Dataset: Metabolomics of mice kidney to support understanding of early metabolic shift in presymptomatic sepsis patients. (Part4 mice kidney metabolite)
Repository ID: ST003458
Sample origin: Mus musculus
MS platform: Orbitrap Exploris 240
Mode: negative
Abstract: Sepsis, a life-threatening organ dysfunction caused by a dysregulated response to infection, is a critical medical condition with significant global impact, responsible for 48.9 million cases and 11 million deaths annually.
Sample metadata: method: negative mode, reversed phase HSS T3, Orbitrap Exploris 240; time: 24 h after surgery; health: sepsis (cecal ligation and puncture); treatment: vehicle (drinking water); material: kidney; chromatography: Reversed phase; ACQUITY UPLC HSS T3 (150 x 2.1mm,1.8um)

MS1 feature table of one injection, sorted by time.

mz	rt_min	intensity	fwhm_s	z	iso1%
527.285	6.38	2.0e5	2	-	-
407.207	6.38	1.7e5	3	-	-
408.063	6.38	1.6e5	3	-	-
540.261	6.38	1.3e5	2	-	-
260.104	6.38	1.3e5	3	-	-
816.361	6.38	1.3e5	3	-	-
138.056	6.38	1.1e5	3	-	-
845.440	6.38	1.0e5	3	2	102
415.220	6.38	1.0e5	3	-	-
710.899	6.38	9.9e4	3	-	-
398.034	6.38	9.4e4	3	-	-
434.226	6.38	8.9e4	4	-	-
487.203	6.38	7.8e4	3	-	-
499.203	6.38	7.2e4	3	-	-
338.149	6.38	6.7e4	2	-	-
478.181	6.40	2.4e5	3	-	-
331.141	6.40	1.8e5	3	-	-
803.366	6.40	1.7e5	3	2	87
463.220	6.40	1.4e5	3	-	-
431.215	6.40	1.2e5	3	-	-
350.172	6.40	9.3e4	3	-	-
449.205	6.40	8.7e4	3	-	-
371.230	6.40	8.6e4	5	-	-
594.351	6.40	7.9e4	5	-	-
376.209	6.41	3.2e5	3	-	-
330.204	6.41	3.0e5	3	-	-
913.436	6.41	2.4e5	3	2	93
368.177	6.41	1.9e5	3	-	-
393.199	6.41	1.8e5	3	1	25
293.114	6.41	1.5e5	3	-	-
685.320	6.42	4.7e5	3	2	74
627.803	6.42	4.2e5	3	2	65
274.120	6.42	4.2e5	3	-	-
344.219	6.42	2.7e5	3	1	21
772.844	6.42	1.7e5	3	2	86
277.123	6.42	1.3e5	3	-	-
278.107	6.42	1.1e5	3	-	-
614.316	6.42	8.1e4	4	-	-
486.223	6.42	7.9e4	4	-	-
625.297	6.43	3.6e5	3	-	-
488.273	6.43	3.5e5	3	-	-
304.130	6.43	3.3e5	3	1	14
551.269	6.43	3.1e5	3	1	23
414.186	6.43	2.7e5	3	1	13
703.313	6.43	2.2e5	3	-	-
336.170	6.43	2.2e5	4	1	15
534.278	6.43	2.1e5	3	-	-
699.405	6.43	2.1e5	3	-	-
334.177	6.43	1.8e5	5	-	-
547.255	6.43	1.7e5	3	-	-
589.320	6.43	1.5e5	3	-	-
635.326	6.43	1.5e5	3	-	-
358.198	6.43	1.4e5	5	-	-
627.295	6.43	1.4e5	3	-	-
391.116	6.43	1.3e5	3	-	-
379.161	6.43	8.1e4	3	-	-
448.170	6.43	7.3e4	3	-	-
535.310	6.44	2.8e5	3	-	-
175.061	6.44	2.0e5	3	-	-
311.074	6.44	1.8e5	5	-	-
955.961	6.44	1.4e5	3	2	131
234.081	6.44	1.4e5	3	-	-
869.919	6.44	7.1e4	3	2	92
586.307	6.45	4.1e5	3	1	37
518.320	6.45	3.0e5	3	-	-
346.198	6.45	2.7e5	5	1	17
788.935	6.45	1.9e5	3	2	93
360.178	6.45	1.8e5	3	-	-
438.073	6.45	1.6e5	2	-	-
527.320	6.45	1.4e5	3	-	-
460.191	6.45	1.4e5	3	-	-
500.237	6.45	1.3e5	3	-	-
382.175	6.45	1.3e5	4	-	-
472.314	6.45	1.3e5	3	-	-
407.143	6.45	1.3e5	3	-	-
785.935	6.45	1.1e5	3	2	78
531.298	6.45	1.1e5	3	-	-
945.499	6.45	8.4e4	3	2	120
843.484	6.45	7.9e4	3	-	-
374.193	6.45	7.8e4	2	-	-
367.013	6.46	4.0e5	3	-	-
331.036	6.46	4.0e5	3	-	-
278.124	6.46	2.8e5	3	-	-
270.093	6.46	2.3e5	3	-	-
692.327	6.46	2.1e5	2	2	72
684.832	6.46	2.0e5	2	-	-
213.964	6.46	1.3e5	4	-	-
369.009	6.46	1.1e5	3	-	-
356.984	6.46	1.1e5	3	-	-
321.007	6.46	1.1e5	3	-	-
373.209	6.46	9.6e4	3	-	-
346.112	6.46	8.9e4	3	-	-
927.451	6.46	8.8e4	3	2	87
536.237	6.46	7.2e4	3	-	-
314.209	6.47	4.1e5	3	-	-
390.134	6.47	3.0e5	3	-	-
543.279	6.47	2.2e5	3	-	-
465.185	6.47	2.2e5	3	-	-
332.125	6.47	2.0e5	3	-	-
389.223	6.47	1.3e5	3	-	-
392.183	6.47	1.1e5	3	-	-
616.331	6.47	9.4e4	3	-	-
428.202	6.47	7.1e4	3	-	-
388.094	6.48	5.0e5	3	-	-
848.417	6.48	4.1e5	3	2	82
586.270	6.48	2.9e5	3	-	-
436.134	6.48	2.9e5	3	-	-
322.141	6.48	2.8e5	3	-	-
357.214	6.48	2.7e5	3	-	-
566.320	6.48	2.6e5	2	-	-
378.065	6.48	2.4e5	3	-	-
230.103	6.48	2.4e5	3	-	-
437.168	6.48	2.2e5	3	-	-
358.117	6.48	2.1e5	3	-	-
508.255	6.48	1.6e5	3	-	-
401.241	6.48	1.5e5	3	-	-
518.283	6.48	8.4e4	3	-	-
475.256	6.48	8.0e4	4	-	-
472.278	6.48	7.4e4	3	-	-
163.040	6.48	7.1e4	5	-	-
446.158	6.49	1.6e5	3	-	-
375.170	6.49	1.3e5	3	-	-
898.497	6.49	1.3e5	3	1	44
893.480	6.49	1.1e5	3	-	-
258.135	6.49	1.1e5	5	-	-
667.342	6.49	8.9e4	2	-	-
406.050	6.51	4.3e5	3	-	-
505.307	6.51	4.0e5	2	-	-
523.263	6.51	3.6e5	2	-	-
470.310	6.51	3.4e5	3	-	-
506.287	6.51	3.1e5	3	-	-
375.121	6.51	2.8e5	3	-	-
644.306	6.51	2.2e5	3	1	28
533.305	6.51	1.7e5	3	-	-
686.830	6.51	1.5e5	3	2	102
201.077	6.51	1.4e5	3	-	-
594.299	6.51	7.3e4	3	-	-
681.839	6.52	1.3e5	3	-	-
507.319	6.52	1.2e5	3	-	-
189.113	6.52	9.9e4	3	-	-
271.166	6.52	9.6e4	3	-	-
379.161	6.52	9.4e4	5	-	-
662.277	6.52	8.8e4	3	-	-
626.324	6.52	7.6e4	3	-	-
257.049	6.52	6.7e4	3	-	-
398.034	6.53	4.4e5	3	-	-
499.239	6.53	4.3e5	5	-	-
649.394	6.53	3.8e5	3	1	37
377.133	6.53	3.2e5	3	-	-
363.065	6.53	2.5e5	3	-	-
421.223	6.53	2.3e5	5	1	24
331.128	6.53	2.3e5	3	-	-
307.130	6.53	1.7e5	3	-	-
151.040	6.53	1.6e5	3	-	-
390.170	6.53	1.6e5	3	-	-
353.036	6.53	1.5e5	3	-	-
392.219	6.53	1.4e5	3	-	-
400.031	6.53	1.3e5	3	-	-
478.181	6.53	1.2e5	3	-	-
448.241	6.53	1.2e5	6	1	39
294.102	6.53	1.2e5	3	-	-
388.005	6.53	1.2e5	3	-	-
318.110	6.53	1.1e5	3	-	-
399.115	6.53	1.0e5	2	-	-
363.120	6.53	8.8e4	3	-	-
816.426	6.54	3.9e5	3	1	43
364.188	6.54	2.2e5	3	-	-
544.263	6.54	1.5e5	3	-	-
608.368	6.54	1.5e5	2	-	-
743.912	6.54	1.5e5	3	2	64
598.234	6.54	1.3e5	3	-	-
628.337	6.54	1.2e5	3	-	-
663.321	6.54	1.2e5	3	2	43
443.251	6.54	1.1e5	4	-	-
421.208	6.54	9.3e4	3	-	-
365.065	6.54	8.5e4	3	-	-
112.988	6.54	8.0e4	5	-	-
348.158	6.54	8.0e4	4	-	-
655.416	6.55	5.2e5	3	1	34
358.198	6.55	4.8e5	3	1	14
319.140	6.55	3.0e5	3	-	-
188.093	6.55	2.8e5	3	-	-
200.093	6.55	2.1e5	4	-	-
489.236	6.55	2.0e5	3	-	-
599.274	6.55	2.0e5	3	2	71
508.241	6.55	1.2e5	3	-	-
520.219	6.55	1.2e5	3	-	-
378.203	6.55	9.5e4	3	-	-
482.262	6.55	9.4e4	3	-	-
484.241	6.55	8.1e4	3	-	-
547.237	6.55	7.0e4	3	-	-
867.921	6.56	2.4e5	3	2	90
577.249	6.56	2.2e5	3	-	-
403.200	6.56	1.6e5	6	-	-
457.192	6.56	1.5e5	3	-	-
600.285	6.56	1.3e5	3	-	-
781.417	6.56	1.0e5	3	2	56
526.252	6.56	1.0e5	3	-	-
451.234	6.56	7.4e4	3	-	-
145.051	6.56	6.8e4	4	-	-
